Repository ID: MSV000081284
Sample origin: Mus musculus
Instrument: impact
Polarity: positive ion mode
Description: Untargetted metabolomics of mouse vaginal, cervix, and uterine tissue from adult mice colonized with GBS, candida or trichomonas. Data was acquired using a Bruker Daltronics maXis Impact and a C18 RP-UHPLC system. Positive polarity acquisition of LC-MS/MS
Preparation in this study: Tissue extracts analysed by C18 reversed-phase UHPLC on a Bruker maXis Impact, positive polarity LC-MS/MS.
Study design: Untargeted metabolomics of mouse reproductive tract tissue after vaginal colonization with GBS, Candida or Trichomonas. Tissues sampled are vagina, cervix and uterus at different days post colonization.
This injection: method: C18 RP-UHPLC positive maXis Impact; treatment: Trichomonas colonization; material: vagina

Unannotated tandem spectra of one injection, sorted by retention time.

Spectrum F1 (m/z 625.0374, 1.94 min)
M/Z;RA
540.0067;10.3
622.0294;100.0
623.0325;16.7

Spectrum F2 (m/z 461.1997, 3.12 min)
M/Z;RA
89.0621;3.0
133.0876;2.5
459.1853;19.1
461.1993;100.0

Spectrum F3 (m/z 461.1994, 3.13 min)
M/Z;RA
133.0893;2.0
459.1855;33.2
461.2004;100.0

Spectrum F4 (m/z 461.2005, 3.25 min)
M/Z;RA
145.0523;4.8
246.1106;4.6
246.1382;11.3
461.2009;100.0

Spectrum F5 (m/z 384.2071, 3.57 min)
M/Z;RA
89.0604;19.5
133.0886;20.4
202.1101;18.1
216.1257;10.4
277.0967;13.0
313.2112;12.2
331.2142;23.4
381.6916;19.5
384.2061;100.0

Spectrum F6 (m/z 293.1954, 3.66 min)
M/Z;RA
72.0820;29.3
175.0664;8.6
189.0804;9.4
193.0746;12.3
193.1225;8.3
194.0857;6.1
202.1308;10.2
207.0941;13.6
212.0979;28.0
230.1078;100.0
231.1086;7.2
248.1186;96.9
249.1219;7.6
257.1198;13.6

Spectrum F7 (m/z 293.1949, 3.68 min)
M/Z;RA
72.0819;32.0
157.0545;6.4
175.0645;9.4
193.0783;7.8
193.1254;10.1
194.0848;7.1
202.1296;9.1
207.0934;9.0
212.0985;34.8
230.1080;100.0
231.1112;10.4
248.1171;92.5
249.1204;14.2
257.1192;17.5

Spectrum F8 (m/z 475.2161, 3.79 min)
M/Z;RA
102.0928;18.2
123.1193;12.2
202.1106;4.9
272.1176;5.6
403.1975;13.0
472.2581;100.0
472.7606;64.7
473.2060;6.6
473.2637;31.6
475.2151;59.6

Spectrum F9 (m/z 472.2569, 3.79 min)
M/Z;RA
89.0609;5.9
102.0918;12.0
133.0882;7.7
144.0807;5.9
177.1130;2.7
182.0273;5.1
198.1465;2.7
403.1939;5.6
469.2495;21.1
469.7498;14.3
470.2553;3.4
472.2575;100.0

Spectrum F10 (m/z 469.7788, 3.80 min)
M/Z;RA
89.0613;72.7
133.0875;100.0
144.0776;51.1
177.1135;69.3
202.1087;45.0
251.0859;34.2
277.0885;33.3
284.1455;33.8
447.2385;45.5

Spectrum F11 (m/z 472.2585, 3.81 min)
M/Z;RA
89.0621;5.8
133.0858;5.8
144.0774;5.7
182.0299;3.7
251.0839;4.4
385.1996;3.3
403.1785;3.4
469.2509;12.7
469.7520;10.1
470.2508;4.2
472.2598;100.0

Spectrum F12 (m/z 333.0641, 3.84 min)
M/Z;RA
92.0502;3.7
93.0570;3.3
108.0454;3.9
156.0141;7.1
156.0788;7.0
241.1001;4.3
251.0839;5.9
311.0789;3.9
331.2071;5.6
333.0631;100.0

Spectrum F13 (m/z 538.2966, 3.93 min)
M/Z;RA
133.0860;6.0
177.1133;5.0
535.2389;8.2
535.2952;12.3
535.7944;7.0
536.2695;4.0
538.2979;100.0

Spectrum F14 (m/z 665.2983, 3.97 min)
M/Z;RA
84.0796;2.1
271.1169;1.8
475.2126;5.9
622.0284;11.5
623.0286;2.5
663.2891;2.8
665.3000;100.0

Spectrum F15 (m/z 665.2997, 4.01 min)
M/Z;RA
129.0982;5.4
622.0305;35.5
665.3018;100.0

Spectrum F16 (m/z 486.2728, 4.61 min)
M/Z;RA
123.1167;5.0
484.2583;16.9
486.2724;100.0

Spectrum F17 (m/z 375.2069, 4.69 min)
M/Z;RA
134.0606;3.0
135.0668;4.7
232.1214;1.9
373.1877;18.8
375.2060;100.0

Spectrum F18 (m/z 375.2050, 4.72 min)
M/Z;RA
121.0509;4.3
134.0558;3.2
135.0649;5.0
373.1867;15.1
375.2056;100.0

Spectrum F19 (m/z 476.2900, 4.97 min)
M/Z;RA
250.1790;21.1
474.2730;5.3
476.2903;100.0

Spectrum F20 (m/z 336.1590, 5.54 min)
M/Z;RA
124.1128;44.7
125.1160;5.4
136.0536;100.0
138.0495;21.1
162.0697;5.9

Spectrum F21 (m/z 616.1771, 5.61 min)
M/Z;RA
540.0070;1.5
555.1718;2.3
557.1647;29.4
558.1667;12.7
559.1685;2.1
614.1827;6.0
616.1776;100.0

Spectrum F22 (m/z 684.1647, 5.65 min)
M/Z;RA
498.1479;7.2
521.1426;55.8
522.1454;23.6
539.1516;8.9
579.1481;10.4
594.1699;57.0
595.1757;29.5
612.1784;10.6
613.1824;8.5
654.1776;8.1
656.0996;9.4
656.1708;100.0
657.1715;52.1
658.1763;13.2

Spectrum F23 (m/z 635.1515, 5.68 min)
M/Z;RA
437.1892;5.4
498.1454;6.6
518.1405;5.0
557.1615;22.9
558.1564;6.6
573.1620;14.2
590.1492;6.3
614.1857;11.8
616.1804;100.0
617.1782;42.4
618.1782;10.4
632.1735;31.2
632.6959;5.4
633.1790;41.2

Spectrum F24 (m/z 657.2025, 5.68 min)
M/Z;RA
557.1651;10.8
558.1674;4.0
614.1813;6.6
616.1775;100.0
617.1802;42.2
618.1830;8.1

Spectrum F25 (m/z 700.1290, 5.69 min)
M/Z;RA
437.1910;27.1
438.1999;9.6
614.1595;5.9
616.1674;7.4
655.1284;5.4
660.1649;11.1
670.1386;9.3
672.1345;100.0
673.0809;5.5
673.1411;53.3
688.1391;7.4
690.1437;73.0
691.1437;29.1
692.1476;8.0

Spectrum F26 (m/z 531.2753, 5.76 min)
M/Z;RA
119.0866;100.0
120.0897;10.9
133.0658;14.3
135.0816;5.7
263.1284;9.9

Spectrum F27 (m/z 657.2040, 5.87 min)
M/Z;RA
557.1650;10.3
558.1677;4.2
614.1797;8.0
616.1769;100.0
617.1802;42.4
618.1818;8.0

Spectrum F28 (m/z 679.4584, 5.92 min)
M/Z;RA
521.1416;13.5
594.1703;7.5
616.1727;17.1
617.1694;9.0
656.1661;12.6
679.4604;100.0

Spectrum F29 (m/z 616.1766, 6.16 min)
M/Z;RA
477.9933;1.4
498.1456;1.5
540.0058;5.0
555.1624;2.4
557.1644;33.4
558.1679;13.3
559.1719;2.5
572.1469;2.4
614.1751;8.9
616.1780;100.0

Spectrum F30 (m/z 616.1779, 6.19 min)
M/Z;RA
477.9918;1.8
540.0049;4.8
555.1669;2.7
557.1633;28.9
558.0165;1.4
558.1664;11.8
559.1654;1.6
572.1468;3.1
614.1813;7.8
616.1776;100.0

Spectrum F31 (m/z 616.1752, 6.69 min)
M/Z;RA
351.9625;4.8
393.9670;9.3
415.9723;4.5
455.9926;6.0
475.9921;10.1
477.9872;6.6
507.2172;5.3
540.0068;20.0
557.1623;38.2
558.0235;8.4
558.1694;10.9
614.1824;11.1
614.3396;9.1
616.1785;100.0

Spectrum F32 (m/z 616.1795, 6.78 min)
M/Z;RA
393.9799;5.2
413.9735;6.5
433.2753;4.1
455.9885;5.9
477.9906;6.8
540.0106;19.1
557.1624;34.9
558.0114;6.4
558.1619;14.1
613.3711;4.3
614.1766;4.1
614.3412;10.9
616.1766;100.0

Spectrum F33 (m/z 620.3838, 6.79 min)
M/Z;RA
331.9565;7.2
351.9614;4.8
353.9553;4.5
393.9713;16.7
413.9781;11.8
415.9728;14.8
455.9874;18.1
457.9833;5.4
475.9949;18.1
477.9898;35.1
540.0067;100.0
541.0079;11.2
558.0165;30.4
620.3817;17.3

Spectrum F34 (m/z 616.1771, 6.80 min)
M/Z;RA
393.9767;12.4
415.9781;5.5
477.9945;7.1
540.0079;38.8
557.1648;29.7
557.2861;5.0
558.0161;7.8
558.1703;21.8
614.1688;7.3
616.1748;100.0

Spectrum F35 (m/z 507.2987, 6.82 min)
M/Z;RA
104.1069;13.5
184.0735;9.9
283.2671;17.8
284.2661;5.3
367.2871;8.3
504.3627;5.9
505.2861;14.6
505.3495;4.6
507.2999;100.0

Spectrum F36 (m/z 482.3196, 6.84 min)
M/Z;RA
98.0603;4.8
244.0904;4.9
275.1578;5.7
283.2648;100.0
284.2687;22.9
285.2748;4.6
310.3162;5.7
339.2891;4.6
341.3056;52.5
342.3108;13.2
400.2628;4.7
479.2657;4.6

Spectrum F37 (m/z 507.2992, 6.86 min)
M/Z;RA
102.0922;10.2
104.1082;14.6
134.0582;6.7
184.0738;6.2
283.2650;84.1
284.2646;15.2
339.2876;6.6
341.3066;9.9
342.3110;9.9
504.2979;19.8
504.3607;15.2
505.2784;18.2
505.3615;7.3
507.2963;100.0

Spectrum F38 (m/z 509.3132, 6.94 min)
M/Z;RA
134.0594;2.7
507.3007;21.7
507.8127;1.9
509.3134;100.0

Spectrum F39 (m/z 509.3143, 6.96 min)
M/Z;RA
134.0563;1.8
339.2935;3.0
507.2990;17.4
509.3160;100.0

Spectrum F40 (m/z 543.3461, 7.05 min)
M/Z;RA
104.1076;35.4
146.9826;11.9
341.3075;12.9
487.2802;100.0
488.2837;16.1

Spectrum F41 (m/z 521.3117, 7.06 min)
M/Z;RA
86.0976;4.0
104.1080;23.2
125.0007;5.5
184.0746;100.0
341.3061;5.6
521.3146;4.6

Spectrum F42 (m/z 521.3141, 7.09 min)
M/Z;RA
86.0978;4.7
104.1079;25.9
125.0011;6.0
184.0749;100.0
341.3063;4.6
506.3626;4.5

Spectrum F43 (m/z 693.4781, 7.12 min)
M/Z;RA
184.0730;32.7
311.2949;12.2
693.4752;100.0

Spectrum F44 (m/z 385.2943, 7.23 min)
M/Z;RA
384.2293;14.2
385.1826;3.8
385.2420;8.8
385.2945;100.0

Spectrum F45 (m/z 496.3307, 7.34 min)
M/Z;RA
184.0752;8.8
437.2054;8.9
494.3187;4.4
496.3323;100.0

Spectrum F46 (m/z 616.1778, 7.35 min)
M/Z;RA
184.0736;9.1
393.9657;13.2
475.9891;23.0
477.9907;10.8
540.0042;37.2
557.1653;30.2
558.0148;12.4
558.1782;10.6
616.1759;100.0

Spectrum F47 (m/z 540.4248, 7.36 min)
M/Z;RA
102.0921;15.3
104.1067;18.3
123.1189;18.4
184.0739;72.4
283.2651;24.9
340.3242;100.0
341.3241;21.4
520.3952;5.3
537.3350;5.3
538.3822;9.6
540.4232;17.7

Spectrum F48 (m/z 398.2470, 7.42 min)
M/Z;RA
115.9607;5.8
133.9744;5.1
264.2712;5.9
398.2458;100.0

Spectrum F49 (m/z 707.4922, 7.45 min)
M/Z;RA
184.0738;7.9
707.4916;100.0

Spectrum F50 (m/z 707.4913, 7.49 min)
M/Z;RA
184.0755;8.3
398.2438;2.6
707.4909;100.0

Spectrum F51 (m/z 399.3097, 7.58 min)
M/Z;RA
175.0160;1.8
217.1034;1.3
399.3090;100.0

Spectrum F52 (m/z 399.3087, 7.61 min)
M/Z;RA
115.9655;1.9
171.1171;1.6
175.0186;2.1
311.2947;7.0
399.3094;100.0

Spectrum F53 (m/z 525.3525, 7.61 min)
M/Z;RA
89.0594;2.5
133.0869;4.0
177.1144;3.5
184.0772;8.6
327.1996;3.1
341.3067;3.2
523.3272;4.1
525.3523;100.0

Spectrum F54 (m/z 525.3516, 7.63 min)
M/Z;RA
184.0741;7.7
341.3074;2.8
523.3303;3.2
525.3513;100.0

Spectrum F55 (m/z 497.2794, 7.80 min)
M/Z;RA
158.9658;7.6
184.0728;7.4
226.9546;5.8
441.2178;24.6
442.2198;6.3
497.2792;100.0

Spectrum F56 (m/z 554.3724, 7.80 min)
M/Z;RA
104.1078;2.0
184.0739;7.0
226.9507;3.7
340.3228;3.2
426.3190;2.4
552.3866;3.3
554.3723;100.0

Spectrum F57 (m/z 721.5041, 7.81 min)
M/Z;RA
184.0746;100.0
185.0774;6.8
719.5671;4.4
721.5093;49.4

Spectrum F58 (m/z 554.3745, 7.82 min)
M/Z;RA
184.0737;5.3
340.3248;1.8
341.3148;1.8
552.4063;1.7
554.3727;100.0

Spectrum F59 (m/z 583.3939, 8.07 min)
M/Z;RA
184.0769;1.6
389.2500;1.1
447.2924;1.0
583.3943;100.0

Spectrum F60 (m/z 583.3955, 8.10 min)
M/Z;RA
184.8907;1.0
505.3299;1.1
519.2656;1.6
580.3588;1.2
583.3958;100.0

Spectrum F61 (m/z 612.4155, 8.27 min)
M/Z;RA
200.9542;1.7
283.2611;2.2
557.1595;2.0
609.3644;2.0
612.4136;100.0

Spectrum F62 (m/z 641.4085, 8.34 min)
M/Z;RA
311.2953;0.9
556.3603;1.3
638.3806;2.6
639.3907;22.6
641.4079;100.0

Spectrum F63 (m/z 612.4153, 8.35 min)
M/Z;RA
117.0919;1.7
184.0741;1.8
557.1691;1.2
612.4159;100.0

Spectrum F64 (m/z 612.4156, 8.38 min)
M/Z;RA
184.0738;2.4
557.1768;4.0
612.4141;100.0

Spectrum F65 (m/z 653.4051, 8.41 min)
M/Z;RA
159.1162;3.9
184.0715;5.7
184.8885;4.2
226.9532;5.4
362.2617;3.8
371.2646;5.3
572.3981;4.0
650.3809;5.1
650.4180;4.0
651.3231;3.9
651.3959;29.9
653.4092;100.0

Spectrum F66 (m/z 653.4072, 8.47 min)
M/Z;RA
194.1173;11.5
371.2707;13.1
372.2579;5.7
650.0991;5.7
650.4062;6.7
651.3980;33.3
653.4078;100.0

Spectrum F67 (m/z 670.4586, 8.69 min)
M/Z;RA
265.9666;2.5
447.2881;2.8
622.0367;3.1
667.4017;3.0
670.4596;100.0

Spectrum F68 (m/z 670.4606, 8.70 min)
M/Z;RA
117.0917;2.4
311.3004;2.8
389.2532;1.9
447.2948;2.1
451.2495;1.9
505.3339;2.3
622.0306;3.4
667.4227;2.8
668.3939;1.8
670.4591;100.0

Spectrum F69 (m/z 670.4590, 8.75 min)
M/Z;RA
158.9644;1.0
184.0729;1.0
226.9526;1.0
311.2941;0.9
447.2968;1.5
563.3814;1.2
667.4230;1.0
670.4573;100.0

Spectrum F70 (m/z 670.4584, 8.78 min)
M/Z;RA
184.0761;1.4
226.9528;1.3
311.2908;1.7
505.3461;1.2
563.3851;1.3
622.0419;1.5
667.4186;1.4
670.4588;100.0

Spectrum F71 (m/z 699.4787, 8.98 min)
M/Z;RA
184.0750;22.1
311.2962;100.0
312.2982;24.9
696.6517;25.9
697.6537;15.3
699.4808;58.5

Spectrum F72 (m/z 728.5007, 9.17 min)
M/Z;RA
146.9825;5.9
184.0743;8.1
337.2751;5.9
361.2762;7.1
362.2787;6.6
542.4919;5.8
544.5078;4.3
585.5286;9.0
668.5004;4.3
725.5018;4.3
725.5469;4.5
725.8380;3.8
726.1647;3.7
728.5009;100.0

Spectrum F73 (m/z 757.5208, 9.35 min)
M/Z;RA
146.9816;10.2
158.9659;3.0
184.0745;21.6
216.9234;4.3
226.9528;4.7
549.4919;2.3
550.4949;2.5
571.4699;4.8
621.4221;2.1
621.4965;2.2
695.4714;5.3
754.5330;6.8
755.5303;2.6
757.5217;100.0

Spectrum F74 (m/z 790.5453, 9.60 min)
M/Z;RA
164.0100;33.3
184.0742;95.7
603.5404;17.7
605.5518;30.8
606.5539;14.1
647.5042;28.6
649.5179;43.3
650.5203;15.6
651.5355;18.6
747.4966;19.5
786.5404;34.2
787.0450;100.0
787.5442;68.7
788.0448;30.2

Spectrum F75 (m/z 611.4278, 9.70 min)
M/Z;RA
184.0731;7.4
200.9508;5.9
281.2958;10.4
282.2784;19.2
283.2682;5.7
299.3089;10.4
309.3272;7.0
310.3122;10.8
311.3122;5.3
327.3348;9.1
565.5754;8.2
609.0905;11.2
609.4249;8.8
611.4280;100.0

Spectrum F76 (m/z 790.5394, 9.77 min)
M/Z;RA
120.9669;30.9
164.0106;84.4
184.0747;81.0
226.9545;17.9
603.5352;25.9
605.5526;40.0
627.5377;28.9
647.5052;97.2
648.5050;37.9
649.5155;100.0
650.5158;39.1
747.4977;40.3
748.4993;19.5
790.5356;69.8

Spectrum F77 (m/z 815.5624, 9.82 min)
M/Z;RA
164.0111;4.4
184.0748;84.4
185.0766;3.6
207.9987;10.8
216.9267;5.5
226.9525;8.1
627.5320;6.0
673.5221;5.8
812.5228;31.7
813.5277;19.6
815.5630;100.0

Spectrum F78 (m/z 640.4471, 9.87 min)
M/Z;RA
129.9891;5.6
158.9666;10.7
226.9528;13.5
252.8718;4.0
640.4474;100.0

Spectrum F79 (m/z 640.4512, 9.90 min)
M/Z;RA
90.9786;5.7
129.9909;5.0
158.9664;5.5
200.9514;5.4
226.9543;4.5
265.9658;6.2
637.5237;4.0
640.4466;100.0

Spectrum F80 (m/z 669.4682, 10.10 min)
M/Z;RA
90.9776;8.9
158.9652;17.5
226.9522;38.6
227.9540;3.8
265.9651;7.3
294.9425;4.9
311.2972;6.2
622.0356;4.8
666.9354;3.9
669.4701;100.0

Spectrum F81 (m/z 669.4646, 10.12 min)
M/Z;RA
90.9787;5.1
117.0938;3.2
129.9874;2.9
158.9655;14.9
216.9231;3.6
226.9524;33.5
227.9571;3.1
265.9627;5.9
311.2970;8.2
622.0264;3.5
667.4050;3.2
667.7797;2.9
667.9343;4.7
669.4697;100.0

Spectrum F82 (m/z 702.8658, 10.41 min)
M/Z;RA
90.9773;4.4
129.9896;4.3
158.9646;15.4
216.9248;6.8
226.9533;100.0
265.9629;4.7
362.9275;9.6
430.9155;5.6
699.4920;8.5
700.0020;6.0

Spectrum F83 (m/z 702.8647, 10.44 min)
M/Z;RA
90.9772;8.3
158.9656;22.3
184.0763;4.8
226.9532;100.0
227.9566;4.4
265.9640;10.5
294.9438;6.2
362.9252;12.3
430.9119;4.2

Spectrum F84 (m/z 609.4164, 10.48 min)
M/Z;RA
107.9730;6.4
129.9893;17.1
158.9633;10.2
200.9555;13.8
226.9514;9.9
265.9650;9.1
609.4156;100.0

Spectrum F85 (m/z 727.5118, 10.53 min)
M/Z;RA
158.9620;5.6
216.9227;4.8
226.9547;11.5
685.4400;4.2
686.4341;4.5
727.5087;100.0

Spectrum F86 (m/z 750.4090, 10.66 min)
M/Z;RA
158.9681;4.3
216.9243;10.7
226.9514;13.0
361.2728;6.8
709.3829;100.0
710.3876;50.7
711.3825;50.3
712.3835;19.8

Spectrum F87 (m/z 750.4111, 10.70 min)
M/Z;RA
216.9251;4.1
226.9545;5.7
709.3820;100.0
710.3861;44.7
711.3806;52.4
712.3838;18.7

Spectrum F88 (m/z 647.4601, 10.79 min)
M/Z;RA
129.9896;3.6
147.1174;3.0
158.9657;8.2
200.9508;3.3
226.9508;7.2
265.9675;4.1
347.1778;11.2
441.2902;11.6
578.5033;4.2
591.3903;3.2
608.4259;3.9
628.7623;5.2
629.1014;3.2
647.4591;100.0

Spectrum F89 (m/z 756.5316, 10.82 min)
M/Z;RA
158.9648;9.7
184.0755;19.6
216.9237;16.6
226.9540;27.1
265.9618;5.9
352.9022;5.2
711.3829;17.3
712.3841;100.0
713.3880;24.7
756.5312;33.7

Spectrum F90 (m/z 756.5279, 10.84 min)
M/Z;RA
184.0751;22.6
216.9252;15.1
226.9519;25.3
265.9627;6.0
352.9024;9.9
362.9232;4.1
420.8835;4.3
711.3846;13.5
712.3806;100.0
713.3869;31.0
714.3979;4.9
756.5323;42.1

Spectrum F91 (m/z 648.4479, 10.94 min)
M/Z;RA
129.9898;3.7
147.1172;2.7
158.9644;6.2
200.9536;4.3
216.9261;5.1
226.9518;19.8
242.9290;4.0
243.9415;4.1
265.9631;3.7
347.1822;4.1
348.1830;3.3
441.2844;3.4
648.4483;100.0
